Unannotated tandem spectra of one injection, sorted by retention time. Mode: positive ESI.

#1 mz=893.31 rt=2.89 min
over 50% at m/z 613.2197 614.2327 615.1711.
10 to 50% at m/z 553.2474 555.3332 581.1804 583.2222 612.2344.
up to 10% at m/z 549.5756 554.2596 582.2952 833.3720 874.5927.

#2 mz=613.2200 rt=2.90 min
over 50% at m/z 553.1574 581.1732.
10 to 50% at m/z 479.1434 480.1665 481.1950 554.2949 580.3863 582.2625.
up to 10% at m/z 539.1558 540.1974 541.2089 555.3030 571.2946.

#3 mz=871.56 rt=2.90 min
over 50% at m/z 593.3027.
10 to 50% at m/z 533.3632 534.4255 591.3110 592.3072 594.2728.
up to 10% at m/z 531.2946 532.4558 590.5513.

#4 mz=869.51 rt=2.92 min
over 50% at m/z 591.2543.
10 to 50% at m/z 531.2150 532.2541 590.3712 592.2132.
up to 10% at m/z 523.5614.

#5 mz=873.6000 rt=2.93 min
over 50% at m/z 593.2800 594.2844.
10 to 50% at m/z 533.2885 534.3234 592.5062 595.2831.
up to 10% at m/z 535.3089.

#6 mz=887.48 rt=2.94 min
over 50% at m/z 591.2778 609.2453.
10 to 50% at m/z 589.2910 590.3444 592.3039 607.2346 608.2468 610.2509 867.3516 868.5086 869.4286.
up to 10% at m/z 531.3320 870.4037.

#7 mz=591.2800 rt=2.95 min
over 50% at m/z 531.2460.
10 to 50% at m/z 515.2348 530.3036 559.2315.
up to 10% at m/z 513.3090 532.3107 541.2066 558.3600 560.3137.

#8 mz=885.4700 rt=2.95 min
over 50% at m/z 589.2648 607.2753 867.3652.
10 to 50% at m/z 605.2521 608.3126.
up to 10% at m/z 529.2932 547.3125 590.3079 591.3568 604.1987 606.3448 868.4634.

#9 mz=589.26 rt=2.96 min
over 50% at m/z 529.2028.
10 to 50% at m/z 513.2378 557.1703.
up to 10% at m/z 530.2853.

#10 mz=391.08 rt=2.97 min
over 50% at m/z 148.9449.
10 to 50% at m/z 167.0226 279.0645.
up to 10% at m/z 112.9217 172.0168 260.1466 260.7937.

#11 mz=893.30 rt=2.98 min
over 50% at m/z 613.2169 614.1944 615.1923.
10 to 50% at m/z 553.2248 555.2090 581.1676 583.1988 612.2286.
up to 10% at m/z 554.2136 582.1956 616.1791 833.4214.

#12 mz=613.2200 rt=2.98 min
over 50% at m/z 553.2082 581.2045.
10 to 50% at m/z 479.1586 480.1531 481.1653 554.1857 580.3378 582.2121.
up to 10% at m/z 539.2156 540.3889 541.2661 585.3123.

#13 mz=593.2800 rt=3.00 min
over 50% at m/z 533.3301.
10 to 50% at m/z 532.3948 534.2553.
up to 10% at m/z 519.2962 520.2852 561.3642 565.2927.

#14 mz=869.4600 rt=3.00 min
over 50% at m/z 591.2967.
10 to 50% at m/z 531.2453 532.2642 590.5204 592.2494.
up to 10% at m/z 523.4815 593.3241.

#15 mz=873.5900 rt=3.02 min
over 50% at m/z 593.3316.
10 to 50% at m/z 533.3088 534.3167 592.4691 594.3128.
up to 10% at m/z 535.3121 595.2893.

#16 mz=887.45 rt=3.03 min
over 50% at m/z 591.2772 609.2615 869.4428.
10 to 50% at m/z 589.2726 590.4872 607.2790 608.2318 867.3815 868.4904.
up to 10% at m/z 531.2892 592.2797 610.2945 870.3555.

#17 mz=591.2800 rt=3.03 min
over 50% at m/z 531.2158.
10 to 50% at m/z 515.2603 530.1476 559.2302.
up to 10% at m/z 513.2795 532.2067 541.1500 558.2078 560.1870.

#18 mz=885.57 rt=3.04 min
over 50% at m/z 589.2624 607.3093.
10 to 50% at m/z 590.2837 608.2657 867.3622.
up to 10% at m/z 529.2413 547.2720 591.3477 605.2820 606.2747 868.3553.

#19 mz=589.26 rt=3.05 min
over 50% at m/z 529.2184.
10 to 50% at m/z 513.2468 530.2299 557.1913.
up to 10% at m/z 511.2288 558.2456.

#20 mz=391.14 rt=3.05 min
over 50% at m/z 148.9097.
10 to 50% at m/z 166.9043 278.9780.
up to 10% at m/z 112.9237 174.1577 259.9948 260.7631 372.2862 373.3472.

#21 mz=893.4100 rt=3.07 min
over 50% at m/z 613.2082 614.2355 615.2130.
10 to 50% at m/z 553.1987 555.2354 581.1548 583.2562 612.2302.
up to 10% at m/z 554.2399 582.2064 616.2894 831.3599 833.4301.

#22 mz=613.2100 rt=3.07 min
over 50% at m/z 553.1887 581.1658.
10 to 50% at m/z 479.2018 480.3099 481.2073 554.2009 580.2285 582.1927.
up to 10% at m/z 513.2827 539.1902 540.2089 541.2347 555.3256.

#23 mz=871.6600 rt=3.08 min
over 50% at m/z 593.2984.
10 to 50% at m/z 533.2769 534.2855 591.3570 592.4005 594.2889.
up to 10% at m/z 531.2294 532.4738.

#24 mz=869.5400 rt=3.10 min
over 50% at m/z 591.3014.
10 to 50% at m/z 531.2551 532.2574 590.5307 592.2747.
up to 10% at m/z 523.4946.

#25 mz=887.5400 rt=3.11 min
over 50% at m/z 591.3000 609.2695.
10 to 50% at m/z 589.2571 590.4324 592.2700 607.2354 608.2307 610.2695 868.5261 869.4055 870.3987.
up to 10% at m/z 531.3343 867.3442.

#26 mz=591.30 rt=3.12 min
over 50% at m/z 531.2665.
10 to 50% at m/z 515.2423 530.1846 532.3542 559.2371.
up to 10% at m/z 513.2140 516.2953 558.1696 560.2428.

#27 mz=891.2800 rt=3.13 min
over 50% at m/z 613.2094.
10 to 50% at m/z 553.2222 581.2137 592.2516 593.2295 610.3207 611.3871 612.2594 871.3758.
up to 10% at m/z 591.2937 594.2823 609.2849 614.1946 831.4277 872.4311.

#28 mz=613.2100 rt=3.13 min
over 50% at m/z 553.1632 581.1901.
10 to 50% at m/z 479.1926 580.1569.
up to 10% at m/z 480.2714 539.2815 554.1830 582.2385 594.1769.

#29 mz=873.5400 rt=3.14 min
over 50% at m/z 593.3357.
10 to 50% at m/z 533.2893 534.3209 592.4147 594.2662.
up to 10% at m/z 535.2594 595.3046.

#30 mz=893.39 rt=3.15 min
over 50% at m/z 613.2100 614.2302 615.1832.
10 to 50% at m/z 553.2236 555.2729 581.1608 583.2265 612.2410.
up to 10% at m/z 554.2616 582.2339 831.3133 833.4148.

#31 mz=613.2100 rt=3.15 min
over 50% at m/z 553.1452 581.1758.
10 to 50% at m/z 479.1512 480.1587 481.1902 554.1771 580.1758 582.1545.
up to 10% at m/z 539.1287 541.1775 585.2972.

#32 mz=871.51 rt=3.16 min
over 50% at m/z 593.2766.
10 to 50% at m/z 533.2443 534.2462 591.2103 592.2719 594.2905.
up to 10% at m/z 531.2150 532.3613.

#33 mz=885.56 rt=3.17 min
over 50% at m/z 589.2476 607.1697.
10 to 50% at m/z 590.2870 608.2681 867.3511.
up to 10% at m/z 529.2255 591.3572 605.2883 868.3836.

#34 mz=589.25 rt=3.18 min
over 50% at m/z 529.2390.
10 to 50% at m/z 513.2269 530.2676 557.2343.
up to 10% at m/z 511.3004 539.1846 558.2228.

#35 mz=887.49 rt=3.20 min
over 50% at m/z 591.2626 609.2800 869.4146.
10 to 50% at m/z 589.2936 590.5010 592.2935 607.2565 608.4218 610.3417 867.4233 868.5555 870.4189.
up to 10% at m/z 531.2370.

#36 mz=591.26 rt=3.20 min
over 50% at m/z 531.2137.
10 to 50% at m/z 515.2547 530.2637 559.2381.
up to 10% at m/z 513.2014 514.3398 532.2032 541.1962 558.1790 560.1871.

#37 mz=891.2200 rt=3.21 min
over 50% at m/z 613.1839.
10 to 50% at m/z 553.2335 581.1991 592.2903 593.2471 610.3537 611.4260 612.2430 871.3980.
up to 10% at m/z 591.4138 594.3722 609.5040 614.2987 831.3727 872.4206.

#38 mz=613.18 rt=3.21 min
over 50% at m/z 553.2274 581.2055.
10 to 50% at m/z 479.1552 580.2638.
up to 10% at m/z 480.1860 539.1987 552.4199 594.1945.

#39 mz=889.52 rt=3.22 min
over 50% at m/z 591.2623 609.2824 869.4173.
10 to 50% at m/z 592.2744 610.2743 870.4014.
up to 10% at m/z 593.2916 608.6102 611.2641 612.2872 871.4306.

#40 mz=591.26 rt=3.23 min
over 50% at m/z 531.2133.
10 to 50% at m/z 515.2520 532.2701 559.2368 560.3218.
up to 10% at m/z 513.2845 516.2111 541.2359.

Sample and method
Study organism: Uncultured marine microbial community
Instrument: LTQ
Sample: material: marine particulate organic matter; setting: water column depth 140 m; extract: intact polar lipids; method: positive ionization, LTQ
Project: Intact Polar Lipids from Marine Particulate Org Surface
MassIVE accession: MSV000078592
